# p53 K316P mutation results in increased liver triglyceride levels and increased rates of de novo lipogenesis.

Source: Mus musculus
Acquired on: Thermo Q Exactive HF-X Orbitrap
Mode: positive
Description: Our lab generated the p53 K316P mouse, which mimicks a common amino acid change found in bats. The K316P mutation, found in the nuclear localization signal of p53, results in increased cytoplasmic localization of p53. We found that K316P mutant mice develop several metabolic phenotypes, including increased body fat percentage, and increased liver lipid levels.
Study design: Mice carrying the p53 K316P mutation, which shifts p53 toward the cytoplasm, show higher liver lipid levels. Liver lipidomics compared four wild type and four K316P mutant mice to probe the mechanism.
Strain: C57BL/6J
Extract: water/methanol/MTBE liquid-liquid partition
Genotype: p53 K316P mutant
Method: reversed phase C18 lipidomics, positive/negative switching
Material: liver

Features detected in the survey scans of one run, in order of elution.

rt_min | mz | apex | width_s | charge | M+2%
11.57 | 794.6884 | 4.2e6 | 8 | - | -
11.57 | 697.5775 | 3.5e6 | 16 | - | -
11.57 | 698.5911 | 2.9e6 | 10 | - | -
11.57 | 1287.8315 | 2.8e6 | 5 | - | -
11.57 | 602.5495 | 2.6e6 | 5 | - | -
11.57 | 428.2849 | 2.4e6 | 32 | - | -
11.57 | 750.5584 | 2.4e6 | 12 | - | -
11.57 | 830.6896 | 2.3e6 | 12 | - | -
11.57 | 1189.7668 | 1.7e6 | 10 | - | -
11.57 | 697.5395 | 1.7e6 | 12 | - | -
11.57 | 829.5942 | 1.6e6 | 7 | - | -
11.57 | 1134.7907 | 1.3e6 | 5 | - | -
11.57 | 624.5079 | 1.2e6 | 28 | - | -
11.59 | 666.6399 | 8.4e6 | 5 | - | -
11.59 | 688.5886 | 8.3e6 | 7 | 1 | -
11.59 | 648.6296 | 3.8e6 | 4 | - | -
11.59 | 427.2849 | 3.0e6 | 7 | - | -
11.59 | 714.6068 | 2.6e6 | 5 | - | -
11.59 | 896.7710 | 1.8e6 | 27 | - | -
11.59 | 387.2900 | 1.7e6 | 5 | - | -
11.59 | 721.5973 | 1.5e6 | 16 | - | -
11.59 | 765.5283 | 1.4e6 | 28 | - | -
11.59 | 365.2781 | 1.3e6 | 22 | - | -
11.59 | 850.5724 | 1.3e6 | 10 | - | -
11.59 | 765.5786 | 1.2e6 | 16 | - | -
11.61 | 287.2372 | 1.6e7 | 7 | 1 | -
11.61 | 269.2268 | 1.2e7 | 7 | - | -
11.61 | 802.5731 | 1.2e7 | 7 | 1 | -
11.61 | 803.6683 | 7.2e6 | 7 | 1 | -
11.61 | 1090.7614 | 6.7e6 | 182 | - | -
11.61 | 1262.0514 | 5.8e6 | 5 | 1 | -
11.61 | 1288.0654 | 4.0e6 | 5 | 1 | -
11.61 | 824.5577 | 3.4e6 | 19 | - | -
11.61 | 203.1798 | 3.3e6 | 5 | - | -
11.61 | 619.5660 | 2.2e6 | 7 | - | -
11.61 | 724.6089 | 1.3e6 | 9 | - | -
11.61 | 1186.8498 | 1.2e6 | 15 | - | -
11.61 | 284.3314 | 9.9e5 | 20 | - | -
11.64 | 591.4968 | 2.6e7 | 11 | 1 | 8
11.64 | 586.5411 | 1.0e7 | 7 | - | -
